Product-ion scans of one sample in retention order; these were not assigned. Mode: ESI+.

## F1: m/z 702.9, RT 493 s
mass | 91.0 | 91.0 | 101.6 | 127.0 | 147.5 | 159.0 | 161.1 | 182.0 | 205.4 | 213.1 | 220.1 | 226.9 | 242.1 | 247.2 | 333.2 | 345.8 | 362.9 | 362.9 | 371.2 | 399.2 | 399.3 | 424.8 | 445.4 | 446.3 | 497.3 | 699.5 | 700.7 | 701.0
norm. int. | 111 | 106 | 104 | 129 | 118 | 701 | 143 | 122 | 120 | 136 | 115 | 999 | 104 | 106 | 104 | 115 | 191 | 108 | 111 | 104 | 106 | 104 | 111 | 115 | 108 | 111 | 120 | 115

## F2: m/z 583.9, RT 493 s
mass | 119.4 | 125.4 | 137.1 | 159.0 | 176.9 | 209.1 | 227.0 | 240.9 | 242.9 | 251.1 | 303.1 | 311.0 | 312.9 | 343.2 | 346.8 | 348.9 | 366.6 | 404.8 | 420.9 | 480.8 | 503.9 | 504.3 | 507.2 | 535.0 | 561.4 | 569.4 | 582.4 | 583.9
norm. int. | 285 | 247 | 297 | 506 | 266 | 297 | 272 | 259 | 266 | 240 | 259 | 253 | 341 | 316 | 278 | 322 | 310 | 266 | 247 | 285 | 329 | 266 | 259 | 310 | 247 | 285 | 582 | 999

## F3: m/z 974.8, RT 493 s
mass | 129.5 | 135.0 | 159.0 | 192.9 | 217.0 | 227.0 | 228.0 | 292.9 | 294.9 | 298.9 | 301.2 | 336.2 | 354.3 | 362.9 | 430.9 | 436.3 | 465.3 | 542.8 | 554.4 | 566.9 | 585.4 | 620.4 | 652.8 | 672.4 | 705.6 | 741.6 | 774.8 | 971.1
norm. int. | 136 | 230 | 162 | 162 | 162 | 999 | 309 | 155 | 136 | 143 | 140 | 151 | 151 | 490 | 400 | 140 | 158 | 147 | 147 | 211 | 162 | 147 | 143 | 264 | 140 | 155 | 181 | 151

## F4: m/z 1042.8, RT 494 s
mass | 49.9 | 57.7 | 66.6 | 78.1 | 112.2 | 174.4 | 195.0 | 227.0 | 275.1 | 294.9 | 359.9 | 362.9 | 363.0 | 429.9 | 430.9 | 431.0 | 431.9 | 468.9 | 498.9 | 566.9 | 603.8 | 645.8 | 686.4 | 702.4 | 773.8 | 791.7 | 846.9 | 918.8
norm. int. | 123 | 217 | 173 | 115 | 118 | 162 | 159 | 999 | 118 | 144 | 126 | 229 | 144 | 115 | 232 | 132 | 120 | 123 | 256 | 215 | 123 | 156 | 129 | 118 | 150 | 126 | 132 | 132

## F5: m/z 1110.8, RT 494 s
mass | 63.3 | 107.7 | 213.1 | 224.4 | 227.0 | 228.9 | 304.2 | 329.2 | 362.9 | 379.9 | 430.9 | 433.0 | 498.9 | 505.9 | 527.6 | 605.8 | 610.8 | 623.5 | 649.6 | 728.8 | 758.8 | 762.3 | 877.0 | 896.4 | 907.7 | 952.2 | 961.6 | 1055.6
norm. int. | 202 | 233 | 198 | 185 | 999 | 177 | 190 | 172 | 276 | 228 | 525 | 250 | 289 | 185 | 237 | 177 | 237 | 181 | 237 | 198 | 185 | 198 | 177 | 224 | 198 | 241 | 177 | 190

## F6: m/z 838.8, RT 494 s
mass | 64.1 | 82.0 | 119.7 | 139.2 | 148.9 | 159.0 | 166.1 | 184.0 | 205.3 | 213.3 | 226.0 | 227.0 | 294.9 | 329.2 | 346.2 | 362.9 | 388.1 | 403.3 | 430.9 | 471.4 | 475.3 | 512.7 | 512.8 | 547.4 | 578.8 | 664.8 | 801.5 | 821.8
norm. int. | 74 | 63 | 74 | 63 | 71 | 577 | 71 | 63 | 75 | 67 | 64 | 999 | 119 | 68 | 89 | 167 | 78 | 63 | 97 | 68 | 70 | 64 | 66 | 66 | 63 | 86 | 70 | 74

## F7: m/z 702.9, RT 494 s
mass | 91.0 | 91.0 | 102.9 | 105.7 | 159.0 | 165.1 | 197.0 | 227.0 | 227.0 | 227.9 | 229.0 | 247.2 | 261.0 | 294.9 | 312.3 | 358.2 | 364.0 | 418.3 | 540.7 | 553.8 | 559.4 | 620.7 | 661.3 | 670.5 | 671.9 | 677.4 | 682.8 | 702.6
norm. int. | 101 | 122 | 103 | 96 | 379 | 132 | 103 | 999 | 99 | 113 | 103 | 106 | 99 | 195 | 106 | 120 | 165 | 101 | 122 | 96 | 103 | 120 | 106 | 106 | 99 | 134 | 106 | 103

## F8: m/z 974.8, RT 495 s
mass | 56.2 | 126.8 | 133.0 | 137.1 | 158.1 | 159.0 | 214.5 | 227.0 | 228.7 | 274.0 | 276.8 | 280.9 | 292.9 | 294.9 | 362.9 | 430.9 | 434.9 | 437.2 | 498.9 | 522.9 | 558.9 | 566.9 | 610.7 | 640.3 | 738.2 | 757.2 | 816.8 | 913.1
norm. int. | 200 | 166 | 270 | 187 | 212 | 516 | 187 | 999 | 171 | 187 | 191 | 183 | 216 | 183 | 932 | 183 | 279 | 241 | 291 | 179 | 183 | 171 | 183 | 171 | 212 | 187 | 191 | 187

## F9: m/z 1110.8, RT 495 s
mass | 77.5 | 119.3 | 137.4 | 159.0 | 216.9 | 227.0 | 228.0 | 235.1 | 251.1 | 253.3 | 258.4 | 362.9 | 427.1 | 430.9 | 450.4 | 530.9 | 544.4 | 556.4 | 567.0 | 649.4 | 685.4 | 702.9 | 731.4 | 770.3 | 796.7 | 876.3 | 1042.7 | 1070.1
norm. int. | 296 | 291 | 214 | 445 | 225 | 999 | 214 | 247 | 220 | 247 | 241 | 220 | 225 | 417 | 225 | 252 | 247 | 225 | 351 | 225 | 230 | 220 | 220 | 220 | 225 | 225 | 236 | 225

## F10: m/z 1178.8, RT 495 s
mass | 158.0 | 159.0 | 159.0 | 227.0 | 329.2 | 352.9 | 362.6 | 362.9 | 407.7 | 427.2 | 430.9 | 432.9 | 443.4 | 448.0 | 511.2 | 641.2 | 686.4 | 702.9 | 703.9 | 746.2 | 805.3 | 814.1 | 871.7 | 897.3 | 927.0 | 952.1 | 1115.1 | 1166.5
norm. int. | 407 | 407 | 379 | 592 | 426 | 351 | 546 | 786 | 389 | 407 | 435 | 435 | 389 | 389 | 453 | 416 | 379 | 999 | 416 | 435 | 361 | 426 | 426 | 361 | 398 | 389 | 370 | 462

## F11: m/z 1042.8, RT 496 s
mass | 57.1 | 159.0 | 166.1 | 189.1 | 227.0 | 287.0 | 289.3 | 294.9 | 321.4 | 362.9 | 375.3 | 376.3 | 414.8 | 430.9 | 443.3 | 497.9 | 498.9 | 502.9 | 507.2 | 538.2 | 557.4 | 587.8 | 685.5 | 697.7 | 701.3 | 705.2 | 759.6 | 1039.8
norm. int. | 137 | 265 | 171 | 114 | 999 | 131 | 117 | 131 | 114 | 285 | 120 | 146 | 123 | 191 | 134 | 114 | 154 | 120 | 120 | 157 | 126 | 114 | 128 | 137 | 120 | 114 | 168 | 123

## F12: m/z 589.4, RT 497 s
mass | 141.0 | 162.9 | 163.1 | 164.1 | 235.1 | 240.9 | 272.0 | 276.2 | 280.8 | 318.8 | 319.2 | 320.9 | 348.2 | 384.9 | 387.6 | 389.3 | 393.2 | 405.3 | 417.4 | 496.3 | 505.0 | 524.3 | 554.4 | 554.4 | 554.9 | 575.9 | 587.4 | 589.4
norm. int. | 307 | 250 | 307 | 320 | 237 | 378 | 288 | 307 | 282 | 237 | 320 | 391 | 250 | 237 | 243 | 250 | 263 | 352 | 243 | 269 | 384 | 352 | 384 | 301 | 275 | 282 | 269 | 999

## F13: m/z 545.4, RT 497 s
mass | 135.0 | 141.0 | 142.1 | 153.1 | 159.0 | 230.9 | 245.1 | 263.1 | 265.2 | 272.9 | 322.9 | 331.2 | 333.3 | 370.8 | 457.4 | 461.3 | 479.3 | 487.4 | 513.8 | 528.5 | 542.5 | 542.6 | 543.4 | 543.4 | 543.5 | 545.3 | 545.4 | 545.5
norm. int. | 123 | 126 | 215 | 163 | 141 | 145 | 130 | 111 | 197 | 134 | 137 | 141 | 182 | 123 | 152 | 145 | 119 | 137 | 200 | 119 | 152 | 141 | 119 | 119 | 223 | 126 | 999 | 141

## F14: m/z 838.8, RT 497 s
mass | 150.9 | 159.0 | 160.0 | 197.3 | 213.8 | 215.1 | 215.9 | 217.1 | 227.0 | 227.0 | 282.7 | 327.2 | 329.2 | 362.9 | 363.0 | 363.2 | 364.9 | 367.1 | 405.3 | 407.8 | 414.3 | 415.3 | 463.3 | 509.2 | 643.1 | 683.6 | 693.4 | 771.0
norm. int. | 72 | 442 | 84 | 91 | 79 | 74 | 104 | 72 | 999 | 107 | 84 | 79 | 86 | 148 | 77 | 74 | 76 | 91 | 96 | 97 | 74 | 77 | 77 | 77 | 72 | 74 | 76 | 89

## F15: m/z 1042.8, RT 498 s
mass | 93.7 | 124.9 | 127.5 | 159.0 | 162.9 | 178.1 | 199.6 | 225.3 | 227.0 | 227.9 | 264.1 | 295.0 | 320.2 | 338.2 | 362.9 | 378.3 | 430.9 | 431.9 | 437.2 | 456.9 | 472.9 | 498.9 | 499.0 | 517.5 | 607.8 | 628.1 | 685.4 | 777.1
norm. int. | 187 | 232 | 240 | 270 | 168 | 180 | 202 | 165 | 999 | 176 | 161 | 180 | 176 | 161 | 464 | 191 | 228 | 273 | 165 | 161 | 195 | 329 | 157 | 198 | 183 | 161 | 202 | 161

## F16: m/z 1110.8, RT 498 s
mass | 76.4 | 110.6 | 126.4 | 191.1 | 227.0 | 228.0 | 229.0 | 294.9 | 353.2 | 362.9 | 363.0 | 372.9 | 430.9 | 431.0 | 431.0 | 498.9 | 566.9 | 634.9 | 653.1 | 720.8 | 750.9 | 767.7 | 769.5 | 799.7 | 817.7 | 1072.3 | 1085.6 | 1106.8
norm. int. | 185 | 245 | 155 | 211 | 999 | 166 | 173 | 192 | 166 | 166 | 170 | 200 | 249 | 151 | 170 | 196 | 189 | 256 | 189 | 147 | 158 | 173 | 204 | 196 | 158 | 155 | 155 | 185

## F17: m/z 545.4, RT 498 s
mass | 135.0 | 155.1 | 162.9 | 179.0 | 184.9 | 189.0 | 190.0 | 218.9 | 223.1 | 275.2 | 291.2 | 333.2 | 342.3 | 365.2 | 367.9 | 371.2 | 385.8 | 386.9 | 387.3 | 389.3 | 403.6 | 477.2 | 481.2 | 489.4 | 510.4 | 543.4 | 545.4 | 545.5
norm. int. | 547 | 500 | 922 | 365 | 384 | 442 | 394 | 375 | 423 | 384 | 403 | 355 | 394 | 384 | 471 | 394 | 471 | 403 | 355 | 432 | 490 | 384 | 403 | 432 | 365 | 432 | 999 | 394

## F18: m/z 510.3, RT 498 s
mass | 91.0 | 148.9 | 157.9 | 184.9 | 223.9 | 230.9 | 232.1 | 240.9 | 263.1 | 265.2 | 330.9 | 336.8 | 340.9 | 363.8 | 371.2 | 371.2 | 372.1 | 415.3 | 417.3 | 443.3 | 446.3 | 457.4 | 475.3 | 507.3 | 507.3 | 507.4 | 508.4 | 510.3
norm. int. | 405 | 228 | 506 | 443 | 493 | 430 | 354 | 619 | 531 | 278 | 506 | 405 | 506 | 215 | 607 | 557 | 367 | 493 | 493 | 480 | 455 | 455 | 266 | 367 | 417 | 430 | 531 | 999

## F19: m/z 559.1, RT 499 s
mass | 92.1 | 100.3 | 159.0 | 162.9 | 222.9 | 223.9 | 230.9 | 240.9 | 241.9 | 245.1 | 253.1 | 270.9 | 274.8 | 284.0 | 308.9 | 348.0 | 353.2 | 387.3 | 417.3 | 419.3 | 420.2 | 425.3 | 485.5 | 488.8 | 504.3 | 559.1 | 559.4 | 559.5
norm. int. | 422 | 477 | 376 | 422 | 385 | 394 | 394 | 467 | 385 | 376 | 440 | 623 | 376 | 504 | 394 | 394 | 431 | 412 | 412 | 403 | 449 | 458 | 422 | 403 | 385 | 678 | 999 | 477

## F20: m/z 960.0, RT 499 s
mass | 80.1 | 159.0 | 180.0 | 191.0 | 206.9 | 221.1 | 226.9 | 227.0 | 230.9 | 293.1 | 301.2 | 379.9 | 396.9 | 416.9 | 420.9 | 430.9 | 465.2 | 552.2 | 553.3 | 557.9 | 615.8 | 675.8 | 744.1 | 753.9 | 802.7 | 939.0 | 956.6 | 957.6
norm. int. | 495 | 821 | 544 | 386 | 603 | 465 | 999 | 623 | 544 | 514 | 376 | 386 | 445 | 396 | 396 | 396 | 445 | 425 | 475 | 406 | 396 | 514 | 623 | 514 | 554 | 406 | 386 | 386

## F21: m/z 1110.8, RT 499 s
mass | 70.8 | 83.1 | 93.4 | 159.0 | 227.0 | 235.1 | 271.0 | 304.9 | 359.3 | 362.9 | 371.2 | 430.9 | 431.9 | 447.3 | 498.9 | 515.8 | 519.8 | 632.8 | 645.4 | 687.3 | 695.8 | 702.8 | 706.4 | 707.7 | 727.2 | 731.1 | 794.6 | 863.8
norm. int. | 247 | 291 | 234 | 860 | 999 | 272 | 266 | 354 | 285 | 512 | 240 | 550 | 247 | 234 | 266 | 234 | 291 | 316 | 234 | 247 | 341 | 253 | 253 | 310 | 240 | 253 | 259 | 253

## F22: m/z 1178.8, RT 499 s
mass | 47.3 | 159.0 | 175.9 | 205.1 | 210.8 | 227.0 | 228.0 | 303.2 | 362.9 | 362.9 | 430.9 | 515.4 | 539.4 | 566.9 | 601.2 | 634.9 | 645.4 | 662.7 | 690.7 | 704.7 | 714.7 | 761.2 | 774.5 | 841.6 | 867.7 | 884.5 | 893.8 | 919.5
norm. int. | 241 | 179 | 166 | 179 | 216 | 999 | 183 | 191 | 191 | 254 | 250 | 175 | 171 | 187 | 179 | 237 | 175 | 216 | 183 | 179 | 275 | 187 | 187 | 179 | 216 | 187 | 229 | 183

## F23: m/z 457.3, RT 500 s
mass | 121.0 | 140.1 | 144.9 | 179.5 | 180.6 | 184.9 | 208.4 | 230.9 | 232.3 | 240.2 | 243.1 | 253.0 | 300.4 | 308.9 | 315.1 | 319.3 | 344.2 | 345.3 | 347.2 | 363.4 | 366.1 | 370.3 | 382.7 | 421.2 | 455.2 | 455.3 | 455.3 | 457.4
norm. int. | 210 | 215 | 270 | 215 | 260 | 210 | 116 | 309 | 132 | 182 | 177 | 281 | 182 | 160 | 210 | 144 | 188 | 215 | 177 | 160 | 88 | 99 | 260 | 88 | 105 | 149 | 182 | 999

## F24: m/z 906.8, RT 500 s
mass | 91.8 | 98.1 | 159.0 | 177.0 | 190.6 | 227.0 | 227.9 | 277.1 | 294.9 | 297.2 | 301.2 | 312.8 | 326.7 | 357.2 | 362.9 | 369.3 | 373.2 | 430.9 | 431.9 | 452.8 | 476.3 | 489.3 | 588.8 | 592.8 | 644.0 | 692.1 | 837.7 | 875.6
norm. int. | 141 | 246 | 360 | 164 | 164 | 999 | 138 | 144 | 144 | 131 | 151 | 216 | 190 | 177 | 305 | 138 | 134 | 220 | 167 | 160 | 144 | 138 | 134 | 154 | 144 | 141 | 151 | 170

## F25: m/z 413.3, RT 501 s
mass | 69.2 | 75.1 | 78.0 | 119.1 | 137.1 | 156.1 | 159.1 | 191.0 | 222.9 | 227.8 | 335.5 | 371.1 | 371.2 | 413.2 | 413.3 | 413.5
norm. int. | 157 | 190 | 209 | 219 | 252 | 185 | 24 | 200 | 176 | 95 | 138 | 162 | 195 | 100 | 999 | 67

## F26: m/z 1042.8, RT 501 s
mass | 127.9 | 157.6 | 159.0 | 226.9 | 229.0 | 263.2 | 265.0 | 265.0 | 277.2 | 294.9 | 298.9 | 333.2 | 348.0 | 362.9 | 366.9 | 430.9 | 494.5 | 513.1 | 558.8 | 566.9 | 581.3 | 670.8 | 702.8 | 716.6 | 826.7 | 881.1 | 972.5 | 1042.8
norm. int. | 157 | 136 | 161 | 999 | 154 | 157 | 133 | 150 | 129 | 224 | 147 | 136 | 189 | 374 | 129 | 482 | 143 | 147 | 136 | 272 | 147 | 178 | 143 | 171 | 150 | 143 | 140 | 150

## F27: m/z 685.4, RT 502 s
mass | 63.4 | 123.0 | 133.0 | 159.0 | 177.0 | 230.9 | 261.2 | 267.1 | 286.2 | 291.2 | 298.9 | 345.3 | 420.8 | 507.7 | 563.2 | 580.0 | 600.1 | 627.3 | 652.4 | 670.7 | 683.4 | 683.5 | 683.6 | 685.3 | 685.4 | 685.6 | 685.6 | 685.8
norm. int. | 220 | 182 | 178 | 284 | 174 | 190 | 174 | 174 | 212 | 190 | 284 | 182 | 199 | 178 | 182 | 186 | 229 | 178 | 237 | 300 | 330 | 245 | 275 | 178 | 999 | 495 | 186 | 186

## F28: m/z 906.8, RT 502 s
mass | 87.3 | 116.6 | 137.4 | 150.1 | 159.0 | 227.0 | 228.0 | 229.0 | 283.3 | 294.9 | 295.1 | 362.9 | 363.9 | 430.9 | 450.9 | 466.3 | 502.8 | 566.9 | 596.9 | 613.5 | 674.2 | 769.5 | 801.7 | 807.1 | 838.8 | 864.8 | 885.9 | 901.2
norm. int. | 131 | 122 | 111 | 108 | 361 | 999 | 149 | 114 | 114 | 151 | 114 | 524 | 125 | 189 | 125 | 149 | 117 | 125 | 111 | 117 | 184 | 122 | 128 | 172 | 114 | 122 | 137 | 119

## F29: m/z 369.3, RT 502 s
mass | 93.1 | 141.2 | 166.6 | 195.1 | 203.1 | 205.7 | 209.0 | 254.1 | 302.1 | 369.3 | 369.3 | 369.4
norm. int. | 519 | 358 | 481 | 519 | 132 | 434 | 368 | 339 | 537 | 396 | 999 | 368

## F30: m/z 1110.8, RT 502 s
mass | 46.3 | 47.1 | 50.2 | 100.6 | 126.6 | 159.0 | 226.9 | 323.2 | 362.9 | 366.9 | 419.9 | 430.9 | 431.9 | 439.1 | 461.2 | 498.9 | 498.9 | 585.2 | 618.4 | 624.3 | 634.9 | 664.9 | 729.3 | 767.3 | 800.8 | 867.6 | 868.7 | 886.2
norm. int. | 219 | 219 | 235 | 219 | 296 | 535 | 999 | 331 | 601 | 219 | 224 | 443 | 336 | 229 | 229 | 316 | 260 | 270 | 224 | 229 | 235 | 290 | 224 | 229 | 229 | 224 | 290 | 265

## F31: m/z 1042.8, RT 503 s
mass | 133.0 | 153.1 | 158.1 | 159.0 | 219.9 | 227.0 | 228.0 | 231.6 | 249.2 | 295.0 | 353.2 | 357.1 | 362.9 | 363.0 | 377.3 | 401.8 | 430.9 | 434.9 | 498.9 | 567.5 | 647.8 | 710.3 | 783.6 | 796.8 | 840.0 | 875.3 | 885.7 | 955.6
norm. int. | 162 | 133 | 168 | 250 | 168 | 999 | 143 | 171 | 136 | 136 | 146 | 140 | 244 | 152 | 143 | 159 | 710 | 146 | 266 | 143 | 162 | 136 | 140 | 149 | 152 | 146 | 143 | 143

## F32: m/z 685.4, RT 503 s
mass | 69.2 | 163.0 | 217.1 | 227.9 | 249.0 | 301.1 | 329.2 | 359.2 | 431.3 | 474.3 | 497.3 | 530.9 | 534.3 | 554.4 | 568.4 | 579.7 | 619.5 | 630.6 | 650.4 | 662.0 | 663.6 | 671.5 | 677.1 | 681.6 | 683.6 | 685.4 | 685.6 | 685.6
norm. int. | 181 | 152 | 136 | 139 | 139 | 152 | 288 | 139 | 149 | 126 | 152 | 149 | 155 | 126 | 168 | 136 | 175 | 184 | 142 | 165 | 178 | 168 | 162 | 165 | 136 | 999 | 242 | 356

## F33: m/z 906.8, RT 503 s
mass | 75.5 | 119.2 | 195.0 | 226.7 | 227.0 | 231.1 | 263.1 | 277.2 | 294.9 | 314.6 | 362.9 | 363.9 | 363.9 | 384.8 | 430.9 | 434.9 | 474.3 | 498.9 | 510.1 | 537.8 | 566.9 | 567.0 | 570.9 | 615.6 | 621.3 | 705.8 | 760.8 | 904.1
norm. int. | 117 | 133 | 105 | 120 | 999 | 117 | 130 | 115 | 115 | 94 | 250 | 133 | 102 | 102 | 229 | 135 | 133 | 102 | 110 | 138 | 168 | 105 | 112 | 97 | 135 | 94 | 107 | 97

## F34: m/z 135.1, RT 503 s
mass | 93.1 | 101.8 | 119.0 | 121.1
norm. int. | 371 | 391 | 391 | 999

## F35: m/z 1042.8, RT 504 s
mass | 91.0 | 130.0 | 149.1 | 159.0 | 164.9 | 167.1 | 227.0 | 229.0 | 289.1 | 294.9 | 299.1 | 359.9 | 362.9 | 366.8 | 381.2 | 415.3 | 418.2 | 430.9 | 431.0 | 434.9 | 497.3 | 498.9 | 657.3 | 701.1 | 743.4 | 813.6 | 824.9 | 992.8
norm. int. | 167 | 218 | 175 | 202 | 194 | 187 | 999 | 175 | 190 | 179 | 171 | 167 | 890 | 167 | 190 | 198 | 163 | 455 | 187 | 175 | 171 | 260 | 190 | 167 | 171 | 163 | 183 | 163

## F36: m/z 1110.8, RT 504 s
mass | 124.0 | 159.0 | 162.8 | 227.0 | 263.1 | 279.1 | 294.9 | 307.1 | 362.9 | 363.9 | 384.7 | 430.9 | 431.0 | 431.9 | 445.2 | 445.3 | 498.9 | 531.8 | 542.8 | 556.8 | 566.9 | 576.1 | 585.5 | 634.9 | 717.6 | 770.8 | 816.5 | 1110.9
norm. int. | 163 | 155 | 155 | 999 | 163 | 166 | 163 | 182 | 507 | 186 | 217 | 875 | 147 | 139 | 151 | 139 | 147 | 213 | 143 | 201 | 221 | 190 | 174 | 163 | 151 | 147 | 178 | 147

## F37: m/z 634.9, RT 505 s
mass | 90.5 | 124.0 | 141.0 | 143.5 | 147.0 | 151.1 | 159.0 | 160.0 | 160.5 | 181.0 | 191.0 | 227.0 | 228.0 | 251.1 | 276.2 | 307.1 | 311.2 | 313.5 | 365.2 | 390.8 | 406.4 | 430.9 | 447.3 | 465.1 | 498.9 | 570.6 | 587.5 | 601.4
norm. int. | 99 | 111 | 94 | 101 | 119 | 129 | 693 | 121 | 111 | 106 | 99 | 999 | 106 | 104 | 126 | 99 | 137 | 137 | 104 | 101 | 101 | 121 | 106 | 106 | 104 | 149 | 106 | 121

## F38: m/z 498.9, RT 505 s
mass | 46.5 | 76.4 | 91.0 | 105.8 | 108.1 | 122.9 | 135.1 | 141.0 | 158.9 | 159.0 | 164.0 | 170.1 | 180.9 | 184.9 | 227.0 | 234.7 | 272.3 | 322.9 | 351.2 | 403.3 | 407.7 | 431.4 | 457.3 | 492.5 | 496.4 | 496.8 | 497.3 | 498.8
norm. int. | 162 | 251 | 201 | 184 | 123 | 156 | 73 | 240 | 318 | 999 | 179 | 234 | 151 | 223 | 223 | 257 | 195 | 134 | 257 | 184 | 190 | 190 | 234 | 95 | 324 | 134 | 223 | 106

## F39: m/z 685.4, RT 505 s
mass | 131.0 | 181.0 | 200.7 | 345.0 | 366.8 | 372.2 | 420.9 | 434.8 | 462.1 | 485.4 | 490.8 | 582.8 | 583.8 | 599.5 | 624.8 | 624.8 | 640.4 | 664.5 | 665.1 | 681.7 | 681.9 | 682.0 | 682.5 | 682.7 | 683.0 | 683.8 | 685.4 | 685.6
norm. int. | 139 | 117 | 142 | 120 | 131 | 120 | 125 | 122 | 133 | 125 | 136 | 117 | 128 | 166 | 158 | 128 | 136 | 125 | 150 | 161 | 136 | 133 | 215 | 128 | 139 | 125 | 999 | 163

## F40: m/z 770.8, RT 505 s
mass | 70.1 | 110.6 | 159.0 | 184.9 | 186.6 | 193.1 | 212.7 | 227.0 | 255.1 | 257.0 | 294.9 | 298.9 | 362.9 | 363.9 | 368.2 | 430.9 | 439.8 | 442.9 | 447.4 | 493.8 | 521.8 | 583.7 | 637.6 | 681.6 | 767.5 | 767.6 | 767.6 | 770.7
norm. int. | 79 | 105 | 219 | 97 | 90 | 94 | 81 | 999 | 88 | 79 | 77 | 127 | 129 | 82 | 82 | 126 | 81 | 77 | 81 | 77 | 82 | 97 | 77 | 84 | 77 | 77 | 77 | 154

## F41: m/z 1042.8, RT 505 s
mass | 47.9 | 124.9 | 159.0 | 227.0 | 228.0 | 301.2 | 349.7 | 362.9 | 375.2 | 376.0 | 378.3 | 430.9 | 430.9 | 456.9 | 495.2 | 498.9 | 520.4 | 581.6 | 694.8 | 700.6 | 756.7 | 760.7 | 807.1 | 811.8 | 825.2 | 842.1 | 842.8 | 1040.6
norm. int. | 257 | 275 | 240 | 970 | 275 | 269 | 245 | 532 | 263 | 234 | 350 | 999 | 275 | 251 | 263 | 315 | 275 | 245 | 240 | 310 | 245 | 304 | 269 | 240 | 327 | 286 | 240 | 292

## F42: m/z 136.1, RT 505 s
mass | 50.3 | 63.6 | 94.1 | 120.1 | 121.1 | 122.1 | 136.1
norm. int. | 577 | 611 | 588 | 422 | 999 | 444 | 500

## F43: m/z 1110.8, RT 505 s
mass | 98.5 | 159.0 | 199.0 | 218.9 | 227.0 | 284.3 | 330.2 | 362.9 | 365.1 | 372.2 | 373.4 | 430.9 | 431.2 | 431.9 | 447.3 | 467.9 | 499.9 | 521.0 | 566.9 | 631.8 | 634.9 | 646.8 | 672.7 | 685.5 | 851.7 | 857.5 | 884.2 | 982.8
norm. int. | 210 | 606 | 232 | 183 | 999 | 214 | 205 | 290 | 178 | 223 | 201 | 321 | 201 | 227 | 201 | 227 | 254 | 214 | 410 | 245 | 232 | 178 | 196 | 254 | 196 | 205 | 281 | 210

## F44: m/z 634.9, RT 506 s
mass | 70.0 | 75.1 | 136.9 | 159.0 | 163.0 | 172.3 | 226.6 | 227.0 | 227.9 | 295.1 | 301.2 | 345.2 | 347.2 | 359.2 | 384.0 | 405.4 | 415.3 | 435.3 | 453.2 | 548.5 | 604.5 | 608.1 | 610.1 | 632.4 | 633.2 | 634.5 | 635.0 | 635.1
norm. int. | 164 | 250 | 207 | 766 | 168 | 207 | 220 | 999 | 198 | 172 | 202 | 220 | 237 | 258 | 198 | 172 | 155 | 185 | 151 | 172 | 220 | 224 | 172 | 190 | 159 | 190 | 301 | 194

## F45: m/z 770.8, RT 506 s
mass | 55.7 | 91.0 | 107.2 | 159.0 | 208.0 | 222.9 | 227.0 | 228.0 | 241.6 | 266.0 | 299.2 | 303.8 | 333.2 | 362.9 | 420.9 | 437.2 | 456.4 | 477.3 | 482.8 | 487.3 | 521.8 | 525.1 | 568.3 | 707.6 | 745.5 | 768.3 | 770.7 | 770.9
norm. int. | 122 | 139 | 147 | 721 | 119 | 105 | 999 | 212 | 116 | 161 | 125 | 116 | 110 | 269 | 141 | 136 | 164 | 116 | 105 | 105 | 153 | 108 | 108 | 108 | 110 | 133 | 108 | 108

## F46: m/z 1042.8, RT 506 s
mass | 62.9 | 101.9 | 152.0 | 174.7 | 187.1 | 226.9 | 228.0 | 294.9 | 298.9 | 302.2 | 329.2 | 349.5 | 362.9 | 366.9 | 371.2 | 404.9 | 430.9 | 434.9 | 437.2 | 475.4 | 498.9 | 566.9 | 634.9 | 647.4 | 702.9 | 715.0 | 765.5 | 796.7
norm. int. | 152 | 138 | 144 | 135 | 126 | 999 | 121 | 270 | 121 | 118 | 169 | 126 | 279 | 115 | 115 | 112 | 187 | 126 | 135 | 115 | 129 | 210 | 115 | 112 | 123 | 138 | 121 | 112

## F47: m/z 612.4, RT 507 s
mass | 74.6 | 115.2 | 129.2 | 135.0 | 141.9 | 151.1 | 159.0 | 165.1 | 221.1 | 259.1 | 265.1 | 272.0 | 337.8 | 434.8 | 450.9 | 491.3 | 542.3 | 555.5 | 558.8 | 579.4 | 590.1 | 599.1 | 606.3 | 609.3 | 609.4 | 612.4 | 612.6 | 612.8
norm. int. | 137 | 189 | 159 | 163 | 166 | 200 | 163 | 207 | 141 | 178 | 196 | 178 | 141 | 144 | 166 | 155 | 204 | 155 | 133 | 141 | 215 | 144 | 222 | 278 | 218 | 999 | 148 | 155

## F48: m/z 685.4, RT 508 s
mass | 97.1 | 135.1 | 159.0 | 234.6 | 304.2 | 311.3 | 311.3 | 338.4 | 354.2 | 413.8 | 451.3 | 503.8 | 506.3 | 515.5 | 527.2 | 528.1 | 590.6 | 619.4 | 619.5 | 625.5 | 652.0 | 671.6 | 681.8 | 683.4 | 683.6 | 683.8 | 685.4 | 685.6
norm. int. | 55 | 56 | 60 | 53 | 60 | 68 | 59 | 61 | 55 | 56 | 51 | 53 | 65 | 52 | 53 | 53 | 52 | 62 | 68 | 52 | 62 | 55 | 86 | 53 | 129 | 53 | 999 | 108

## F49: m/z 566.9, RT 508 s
mass | 136.1 | 159.0 | 164.2 | 166.0 | 177.0 | 193.7 | 217.9 | 223.0 | 227.0 | 229.0 | 229.4 | 273.1 | 283.1 | 287.2 | 337.2 | 405.3 | 532.8 | 533.4 | 563.4 | 563.4 | 564.3 | 564.4 | 564.4 | 564.6 | 564.7 | 565.3 | 565.3 | 566.6
norm. int. | 361 | 495 | 419 | 390 | 304 | 400 | 342 | 304 | 999 | 409 | 304 | 504 | 314 | 428 | 276 | 380 | 390 | 342 | 333 | 276 | 371 | 342 | 780 | 333 | 571 | 409 | 390 | 438

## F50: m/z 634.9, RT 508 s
mass | 54.9 | 55.0 | 102.2 | 108.1 | 150.1 | 159.0 | 173.2 | 226.9 | 227.0 | 301.2 | 313.2 | 329.3 | 356.2 | 389.3 | 452.4 | 475.4 | 534.4 | 541.5 | 547.5 | 555.7 | 559.4 | 587.3 | 587.5 | 598.9 | 631.4 | 631.4 | 633.2 | 634.9
norm. int. | 212 | 207 | 262 | 220 | 195 | 838 | 203 | 999 | 190 | 195 | 195 | 190 | 169 | 212 | 169 | 174 | 220 | 199 | 229 | 169 | 212 | 224 | 178 | 178 | 199 | 207 | 169 | 432

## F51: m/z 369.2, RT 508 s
mass | 99.3 | 134.1 | 181.1 | 199.0 | 223.1 | 267.0 | 278.8 | 301.2 | 323.4 | 338.3 | 347.1 | 366.4 | 369.4
norm. int. | 330 | 425 | 659 | 266 | 446 | 468 | 372 | 999 | 287 | 446 | 170 | 361 | 776

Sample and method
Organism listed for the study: Actinomyces
Mass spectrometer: maXis
Project: ICBG Stuffs Upload
